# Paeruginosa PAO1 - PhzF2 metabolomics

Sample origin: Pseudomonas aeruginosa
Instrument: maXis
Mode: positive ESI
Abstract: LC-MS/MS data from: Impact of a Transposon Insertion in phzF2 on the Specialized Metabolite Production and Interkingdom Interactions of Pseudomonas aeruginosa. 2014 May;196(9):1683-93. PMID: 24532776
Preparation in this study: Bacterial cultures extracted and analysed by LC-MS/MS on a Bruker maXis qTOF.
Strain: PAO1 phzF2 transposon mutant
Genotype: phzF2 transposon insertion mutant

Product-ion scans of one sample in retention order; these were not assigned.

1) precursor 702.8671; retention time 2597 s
mz_values = [158.9640,226.9527,227.9551,294.9394,295.0952,362.9286,363.9362,430.9174,499.9084];
intensity_values = [137,999,62,198,24,172,20,77,27];

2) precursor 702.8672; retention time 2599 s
mz_values = [158.9643,190.0500,226.9516,227.9540,228.9582,294.9387,296.9481,313.1794,362.9269,363.9331,430.9156,498.9300,699.3541];
intensity_values = [160,20,999,111,44,144,21,23,228,27,86,34,22];

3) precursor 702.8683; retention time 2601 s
mz_values = [158.9625,225.8918,226.9510,227.9553,294.9391,362.9230,363.9282,430.9179,498.8971];
intensity_values = [132,23,999,32,176,148,46,95,32];

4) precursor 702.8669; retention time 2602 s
mz_values = [158.9648,226.9509,227.9554,228.9541,268.2986,294.9385,362.9241,430.9092];
intensity_values = [154,999,44,33,21,130,163,75];

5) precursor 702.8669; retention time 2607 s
mz_values = [158.9643,226.9514,227.9548,228.9559,294.9396,296.9409,362.9273,364.9315,430.9152,498.9090];
intensity_values = [196,999,59,21,154,32,188,23,80,22];

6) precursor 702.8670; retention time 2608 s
mz_values = [155.0286,158.9641,226.9516,227.9551,228.9582,258.2757,294.9383,295.9435,362.9250,430.9135,566.8973,569.3320,633.4397,701.2618];
intensity_values = [22,177,999,52,32,21,277,29,184,99,20,22,23,23];

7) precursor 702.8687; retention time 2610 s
mz_values = [158.9648,226.8345,226.9520,294.9396,303.1829,362.9264,363.9319,430.9124,431.9265];
intensity_values = [215,23,999,240,23,227,29,46,36];

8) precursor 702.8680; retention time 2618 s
mz_values = [158.9644,159.9645,226.9509,227.9539,228.9575,242.9247,294.9376,362.9262,379.2321,430.9113,498.8978,659.2822];
intensity_values = [172,25,999,45,29,21,170,204,23,123,29,22];

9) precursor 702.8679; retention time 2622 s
mz_values = [158.9634,226.9502,227.9528,228.9530,294.9381,295.9474,362.9248,430.9134,498.8794];
intensity_values = [222,999,79,31,153,31,139,72,22];

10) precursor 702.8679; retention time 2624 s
mz_values = [66.0872,158.9627,159.9674,226.9509,227.9530,294.9374,335.2154,362.9254,363.9364,365.1241,430.9075,432.9323,633.1483,664.5437];
intensity_values = [35,150,35,999,69,246,24,155,28,27,112,24,32,26];

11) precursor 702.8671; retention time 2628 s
mz_values = [158.9615,226.9505,227.9538,228.9541,239.2356,294.9390,295.9425,313.1257,329.2460,331.2515,362.9272,363.9240,430.9148,566.8953];
intensity_values = [204,999,35,51,25,189,28,26,22,22,277,48,178,33];

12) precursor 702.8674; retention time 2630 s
mz_values = [158.9639,226.9507,227.9556,294.9359,295.9438,355.0670,362.9272,430.9107,498.9014,700.6566];
intensity_values = [110,999,59,159,23,23,170,103,25,25];

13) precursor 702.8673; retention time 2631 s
mz_values = [158.9635,226.9512,227.9554,294.9385,295.9409,362.9275,430.9180,498.9014];
intensity_values = [113,999,78,157,28,213,70,22];

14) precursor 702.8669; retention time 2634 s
mz_values = [158.9633,226.9511,227.9517,242.9221,294.9396,295.9366,362.9268,363.9236,430.9123,431.9237];
intensity_values = [198,999,60,21,128,30,156,27,54,25];

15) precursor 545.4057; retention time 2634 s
mz_values = [90.9754,135.0025,193.0535,209.0482,211.0460,226.9500,262.1753,270.2468,293.1362,295.1342,295.1718,481.2619,543.3815,545.4011];
intensity_values = [45,141,53,57,31,31,32,42,40,34,32,39,56,999];

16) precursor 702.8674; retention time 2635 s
mz_values = [158.9631,159.9689,226.9509,227.9541,228.9522,247.0021,294.2161,294.9404,362.9247,363.9232,366.9041,430.9161,437.1880,498.8920];
intensity_values = [198,37,999,45,65,21,23,190,227,38,24,55,23,22];

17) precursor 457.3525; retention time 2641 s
mz_values = [141.1311,177.0854,226.9603,275.1362,339.9469,393.2061,414.2806,454.3794,455.3161,457.3505];
intensity_values = [17,15,15,15,20,14,28,16,29,999];

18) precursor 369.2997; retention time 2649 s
mz_values = [283.2632,324.3246,369.2990];
intensity_values = [72,72,999];

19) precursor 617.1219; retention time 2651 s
mz_values = [224.7611,241.1130,281.0497,299.0575,302.0624,357.0752,358.0624,403.2772,433.2949,482.2783,503.3369,515.4763,615.1482,617.1205];
intensity_values = [27,29,45,27,30,30,30,29,41,30,37,33,37,999];

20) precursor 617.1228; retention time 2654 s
mz_values = [158.9605,225.0564,226.0590,265.9489,281.0523,284.0626,299.0856,301.0660,301.2042,302.0689,403.2819,449.3148,482.3595,617.1163];
intensity_values = [64,85,58,58,58,58,61,61,58,70,93,61,64,999];

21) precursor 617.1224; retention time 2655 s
mz_values = [135.0074,224.0634,225.0695,226.0620,226.9546,265.9635,281.0517,343.2243,355.0537,357.0610,364.2812,375.2545,481.2640,617.1210];
intensity_values = [56,79,45,45,126,43,43,47,54,54,52,52,126,999];

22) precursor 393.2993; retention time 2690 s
mz_values = [116.9488,161.1259,281.1746,305.1770,307.1741];
intensity_values = [583,583,999,528,528];

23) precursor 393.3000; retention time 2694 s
mz_values = [141.0912,189.1248,196.0618,237.1344,335.1837,365.1218,391.1834];
intensity_values = [916,791,999,833,833,916,791];

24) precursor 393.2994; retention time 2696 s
mz_values = [150.0312,282.1801,349.2676,391.2177,393.2962];
intensity_values = [856,678,678,571,999];

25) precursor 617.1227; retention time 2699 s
mz_values = [181.0876,223.0622,225.0462,257.9688,264.9359,282.0397,294.9368,300.0591,347.1821,357.0609,550.5909,614.3267,615.4575,617.1201];
intensity_values = [38,38,42,42,36,38,40,42,42,42,38,35,46,999];

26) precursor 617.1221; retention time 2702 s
mz_values = [207.0332,223.0621,224.0581,226.9476,234.1520,281.0539,283.0480,294.9435,300.0536,302.0616,356.0646,481.2614,601.0802,617.1192];
intensity_values = [34,86,45,69,40,32,64,34,51,32,42,56,38,999];

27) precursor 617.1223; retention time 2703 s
mz_values = [158.9624,227.2061,268.9870,283.0489,337.1994,346.2082,356.0745,357.0738,381.1837,390.2278,413.3303,501.4557,615.5818,617.1189];
intensity_values = [29,35,34,29,35,29,67,32,31,29,32,31,35,999];

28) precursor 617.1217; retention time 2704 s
mz_values = [225.0383,225.0650,226.9534,242.9255,299.0641,300.0678,301.0704,302.0580,341.1910,343.1367,481.2463,482.2588,551.3605,617.1210];
intensity_values = [35,61,55,44,37,39,41,52,37,72,57,37,48,999];

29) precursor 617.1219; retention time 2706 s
mz_values = [109.0964,208.0385,223.0589,225.0650,226.0714,226.9470,266.1635,299.0643,301.0681,343.1918,357.0691,359.0634,481.2638,617.1175];
intensity_values = [39,32,76,31,31,36,32,32,49,32,34,32,54,999];

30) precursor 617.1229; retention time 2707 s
mz_values = [171.1192,226.9500,227.0589,265.9688,266.9912,299.1101,300.0497,301.0564,359.0631,362.9166,463.2052,477.0644,550.4918,617.1188];
intensity_values = [28,39,35,35,27,27,46,35,30,27,32,32,31,999];
